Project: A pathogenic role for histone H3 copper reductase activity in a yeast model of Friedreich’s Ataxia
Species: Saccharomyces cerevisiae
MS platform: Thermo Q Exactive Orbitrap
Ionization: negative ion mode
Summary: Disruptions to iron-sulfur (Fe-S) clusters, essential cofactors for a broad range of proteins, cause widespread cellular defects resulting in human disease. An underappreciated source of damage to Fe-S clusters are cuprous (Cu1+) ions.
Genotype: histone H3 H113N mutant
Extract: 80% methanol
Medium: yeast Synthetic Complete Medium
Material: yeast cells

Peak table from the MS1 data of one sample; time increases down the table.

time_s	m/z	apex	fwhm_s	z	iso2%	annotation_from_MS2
250	461.189	2.8e6	25	1	-
253	164.071	1.5e8	22	1	-
253	133.049	2.7e7	46	1	1
253	408.141	1.5e7	17	1	2
253	431.178	6.7e6	17	1	2
253	187.108	5.6e6	20	1	-
253	306.058	4.1e6	28	1	-
253	279.039	4.1e6	25	1	32
253	147.044	1.8e6	22	1	-
256	245.078	1.4e7	25	1	1
258	71.013	1.5e7	22	1	-
258	417.163	3.2e6	17	1	-
258	91.049	2.1e6	25	-	-
261	172.061	8.8e6	46	1	-
261	497.200	2.2e6	17	1	-
264	91.039	2.4e8	22	1	1
264	89.023	5.2e7	20	1	5
264	92.042	8.4e6	20	-	-
264	379.101	6.0e6	14	1	-
264	183.087	5.9e6	20	1	-
267	91.036	1.8e6	20	-	-
270	135.030	4.3e7	23	1	-
270	164.034	1.3e7	28	1	-
270	253.130	8.3e6	25	1	-	C11H17N4O3-
270	190.017	3.7e6	51	-	-
275	173.092	3.4e6	39	1	-
275	130.102	2.4e6	17	-	-
278	368.120	1.5e7	20	1	3
278	181.071	7.8e6	20	1	-
278	370.135	7.5e6	17	1	3
278	203.103	5.5e6	22	1	-
278	247.093	3.7e6	25	1	-
278	207.077	3.6e6	22	1	-
278	219.077	2.4e6	25	1	-
278	130.069	2.4e6	23	1	-
278	243.027	2.3e6	22	1	32
278	209.066	2.1e6	20	1	-
278	244.130	1.7e6	71	1	-
281	130.086	2.6e8	37	1	-
281	160.061	5.8e7	39	1	1
281	196.072	1.8e7	17	1	-
281	135.065	4.4e6	25	1	-
281	190.050	1.7e6	22	-	-
284	130.103	2.5e6	22	1	-
286	336.094	1.7e7	17	1	3
286	338.109	7.3e6	14	1	2
286	222.044	2.5e6	39	1	5
289	128.034	1.5e8	25	1	1
289	257.078	1.9e6	11	1	-
292	396.116	4.4e6	34	-	-
298	187.072	4.2e7	20	1	-
301	267.073	2.0e8	25	1	1
301	535.154	1.4e7	22	1	5	C20H23N8O10-
301	455.153	5.0e6	20	1	3
301	428.142	3.1e6	22	1	-
301	268.071	2.3e6	25	-	-
301	803.235	1.9e6	25	1	12
309	423.091	1.7e6	25	1	-
312	281.108	5.7e6	76	-	-
314	148.043	8.0e7	28	1	4
317	203.082	4.7e7	23	1	-
317	173.092	4.3e6	20	1	-
317	330.069	2.1e6	17	1	-
326	116.034	5.5e6	34	1	-
329	242.078	6.5e6	20	1	1
341	243.062	4.0e7	23	1	1	Pseudouridine, C9H12N2O6 [M-H]-
341	117.074	2.4e6	8	-	-
343	306.058	8.9e6	23	1	2
343	150.041	2.3e6	17	1	-
346	129.037	5.5e6	40	-	-
346	136.039	5.1e6	23	1	-
349	296.073	3.8e6	17	1	2
352	116.070	8.7e7	25	1	-
352	286.188	2.2e6	20	1	-
355	114.055	1.1e8	11	-	-
355	250.104	4.4e6	20	1	-
358	250.068	7.9e6	14	1	2
358	258.182	4.9e6	17	1	-
360	187.072	9.4e7	11	1	-
360	155.009	3.9e7	20	1	1
360	111.019	1.4e7	20	1	-
360	375.152	2.8e6	11	-	-
363	114.055	1.3e8	12	1	-
363	208.028	1.3e7	17	1	4
363	281.108	6.2e6	17	1	29
363	157.050	5.8e6	25	-	-
363	189.087	2.0e6	14	1	-
366	146.045	3.6e7	12	1	1
366	282.084	4.7e6	23	1	-
366	177.033	4.0e6	12	-	-
366	203.067	3.8e6	12	-	-
366	242.079	3.6e6	12	-	-
366	151.060	3.2e6	17	1	-
366	225.099	2.8e6	14	1	-
366	197.066	1.7e6	17	-	-
369	187.108	3.1e8	14	1	-
369	375.225	1.3e7	12	1	-
369	182.056	1.2e7	11	1	-
369	219.098	1.2e7	11	1	-
369	255.110	1.2e7	14	1	-
369	144.029	4.4e6	11	-	-
369	91.002	3.8e6	37	1	-
369	274.104	3.2e6	9	-	-
369	185.021	3.0e6	8	-	-
369	362.193	2.7e6	11	-	-
369	188.105	1.7e6	14	-	-
372	174.076	6.9e8	8	1	1
372	173.056	2.5e7	11	1	-
372	156.066	2.0e7	11	1	-
372	199.037	1.9e7	11	-	-
372	155.045	1.6e7	11	1	-
372	157.024	1.3e7	8	-	-
372	216.087	1.2e7	11	1	-
372	189.076	8.6e6	11	1	-
372	233.077	8.0e6	11	-	-
372	349.161	6.0e6	11	-	-
372	192.033	3.6e6	11	-	-
372	291.121	3.2e6	8	1	52
372	221.999	2.9e6	8	-	-
372	260.089	2.8e6	8	-	-
372	177.039	2.6e6	11	-	-
372	216.098	2.2e6	20	-	-
372	113.034	2.0e6	8	1	-
372	124.990	2.0e6	11	-	-
374	132.029	4.1e7	11	1	-
374	160.060	9.4e6	11	1	59
374	175.072	6.8e6	14	1	-
374	352.064	6.5e6	11	-	-
374	151.025	5.0e6	20	1	-
374	211.083	3.8e6	11	-	-
374	202.071	2.7e6	14	-	-
374	102.018	2.4e6	11	-	-
374	411.188	2.4e6	11	1	-
374	161.008	1.8e6	11	-	-
377	180.066	3.3e8	11	1	-
377	223.072	9.3e7	11	1	-
377	206.045	1.8e7	11	1	-
377	259.130	7.7e6	17	1	-
377	105.018	5.9e6	11	-	-
377	478.146	5.3e6	14	1	-
377	178.054	3.3e6	11	-	-
377	240.994	3.1e6	11	-	-
377	171.077	2.9e6	17	1	-
380	205.082	1.9e7	12	1	1
380	152.034	5.9e6	12	-	-
380	246.109	5.7e6	14	1	-
380	435.141	4.7e6	14	1	4
380	222.044	3.3e6	12	-	-
380	251.067	2.8e6	12	-	-
380	369.098	2.3e6	15	1	-
380	282.121	2.1e6	12	1	-
383	122.024	1.3e7	18	1	-
383	126.904	1.1e7	9	-	-
383	277.086	2.8e6	12	1	4
386	91.039	4.5e6	18	1	-
386	241.094	4.4e6	18	1	-
386	269.070	4.0e6	12	-	-
389	135.029	2.9e7	15	1	1
389	164.038	1.3e7	12	1	4
389	245.114	6.0e6	33	1	-
389	203.103	4.4e6	18	1	-
389	383.114	1.7e6	15	1	-
389	272.173	1.7e6	18	1	-
392	244.166	5.0e6	15	1	-
392	259.005	2.3e6	15	1	-
392	145.061	1.9e6	18	1	-
395	253.093	9.2e6	21	1	2
395	175.052	2.4e6	15	-	-
395	175.084	2.4e6	12	-	-
395	159.040	2.1e6	15	1	-
398	175.060	3.4e8	15	1	1
398	91.039	4.4e6	97	1	-
398	102.055	4.2e6	15	1	-
398	365.126	1.8e6	12	1	-
401	287.052	2.8e6	15	1	-
401	357.140	1.9e6	15	1	-
404	130.050	2.1e7	12	1	-
407	181.071	1.8e8	12	1	1
407	191.055	1.1e7	15	1	1
407	202.071	8.0e6	15	1	-
407	174.076	5.1e6	18	1	22
407	232.093	4.2e6	18	1	-
407	310.114	3.3e6	18	1	88
407	268.105	2.7e6	18	1	-
407	312.130	2.5e6	12	-	-
407	363.151	2.1e6	15	1	-
407	190.071	1.9e6	15	-	-
410	371.136	4.4e7	18	1	5
410	175.071	1.8e7	15	1	-
410	370.140	1.1e7	18	-	-
410	357.151	8.7e6	15	1	6
410	227.077	3.2e6	21	1	-
410	224.077	2.4e6	21	1	5
410	343.135	2.3e6	15	1	-
410	161.056	2.1e6	15	1	22
410	202.082	2.1e6	15	-	-
410	277.086	1.7e6	12	1	-
410	181.044	1.7e6	15	1	-
413	280.104	4.8e6	15	-	-
413	273.120	3.2e6	17	1	-
